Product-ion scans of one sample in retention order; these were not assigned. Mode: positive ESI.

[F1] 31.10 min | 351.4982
mass	RelativeIntensity
341.117	14
333.184	100
329.210	12
319.242	8
315.085	12
311.023	37
292.836	13
291.272	13
279.211	13
265.179	31
252.958	6
243.085	9
219.117	27
212.085	11

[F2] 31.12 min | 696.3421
mass	RelativeIntensity
678.264	37
677.286	12
665.221	9
664.218	100
663.249	7
660.356	9
659.452	9
651.430	6
646.244	21
636.249	15
624.326	6
618.252	57
608.303	6
600.251	16
586.195	10
582.299	16
572.209	6
560.461	6
560.222	5
559.413	33
558.420	9
542.225	9
541.454	24
514.234	13
476.091	6
454.150	9
426.110	6
410.147	38
408.066	7
398.082	17
394.169	6
392.128	20
370.110	7
364.131	7
326.122	6
301.060	9

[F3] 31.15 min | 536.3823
mass	RelativeIntensity
519.248	18
518.313	100
517.415	61
501.286	27
500.414	13
500.277	49
499.405	42
493.258	12
488.587	9
479.238	11
478.117	15
472.149	10
468.020	11
464.326	13
463.398	9
451.171	11
446.314	10
431.363	17
401.238	15
399.242	12
381.158	34
365.131	12
359.180	11
355.211	12
354.122	9
347.132	10
341.053	15
323.008	9
320.148	15
308.054	9
301.148	9
295.242	24
270.125	10
243.096	16
230.961	12
215.023	10

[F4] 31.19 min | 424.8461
mass	RelativeIntensity
407.247	39
406.272	5
396.117	4
392.235	5
390.273	5
389.258	32
388.184	67
387.194	100
383.169	4
380.367	6
379.117	7
378.282	13
371.140	6
370.269	10
369.307	5
368.992	5
368.304	5
365.175	10
353.304	4
346.117	6
324.037	5
322.211	6
320.117	7
312.183	4
309.355	5
308.215	11
297.273	4
295.047	16
293.054	7
289.096	9
275.992	6
270.087	4
266.069	11
252.085	4
237.148	4
233.273	4

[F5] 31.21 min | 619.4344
mass	RelativeIntensity
601.437	12
601.281	62
600.325	100
590.648	12
589.245	13
583.214	23
582.276	20
564.274	17
559.368	32
558.394	11
557.439	13
549.384	25
547.399	11
531.386	15
508.248	14
499.373	13
491.293	29
483.561	12
483.299	31
480.172	17
463.242	20
457.211	13
455.329	12
449.084	18
447.261	18
446.330	21
437.269	12
437.019	17
433.274	15
410.070	13
367.312	11
349.055	17
277.179	24
261.100	16
215.148	13
207.082	16

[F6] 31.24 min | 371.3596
mass	RelativeIntensity
362.929	3
354.282	8
353.212	28
345.211	7
339.274	4
335.252	4
332.117	10
329.223	12
327.146	4
326.320	30
325.275	100
324.295	28
312.242	7
278.867	8
268.149	4
255.054	3
246.897	2
235.086	8
222.991	4

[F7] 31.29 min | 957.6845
mass	RelativeIntensity
940.467	44
939.552	33
939.310	100
921.359	47
898.419	42
897.570	46
897.302	66
896.557	46
895.432	29
880.410	38
843.586	32
821.439	73
762.213	51
757.274	34
756.212	48
681.736	39
665.337	29
659.211	45
657.220	32
633.962	30
624.211	45
613.254	36
591.087	46
590.153	32
582.243	33
579.930	29
551.492	39
521.211	45
507.181	46
499.168	51
462.158	31
423.239	43
401.148	36
356.031	32
333.242	33
310.055	29

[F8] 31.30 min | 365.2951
mass	RelativeIntensity
347.220	100
346.242	22
305.204	58
283.273	29
277.195	30
258.211	26
242.992	23
239.085	20
231.134	37
229.975	39
211.136	50
203.992	67
203.116	19

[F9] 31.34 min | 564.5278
mass	RelativeIntensity
547.355	11
546.527	5
546.367	100
529.369	8
528.588	3
528.370	46
414.281	9
397.334	4
396.317	26
339.263	4

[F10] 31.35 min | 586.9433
mass	RelativeIntensity
584.680	3
570.343	2
569.338	13
568.343	21
555.350	2
554.362	2
553.305	3
552.348	10
550.335	3
540.358	31
539.394	100
526.339	3
525.403	5
512.340	5
511.361	10
498.375	6
497.340	23
481.355	2
472.289	3
469.278	3
454.280	3
341.201	3
250.042	3
218.111	3

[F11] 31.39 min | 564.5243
mass	RelativeIntensity
547.399	20
546.376	100
529.410	7
528.598	2
528.346	48
414.289	9
397.374	4
396.328	26
339.242	3

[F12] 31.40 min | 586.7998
mass	RelativeIntensity
569.356	10
568.405	16
554.335	3
552.421	12
551.472	3
547.252	2
540.358	18
539.603	7
539.362	100
527.400	2
526.310	3
512.305	3
511.365	9
498.383	3
497.362	20
473.184	2
471.359	3
470.372	2
454.402	3
372.282	2
250.041	6
221.179	3

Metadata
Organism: Salinispora
Acquired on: amaZon X
Preparation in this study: Crude extracts of Salinispora cultures analysed by LC-MS/MS in positive mode on an amaZon X ion-trap instrument.
Run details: material: crude extract of culture; method: positive mode, amaZon X ion trap
Dataset: Salinispora species from Brazil
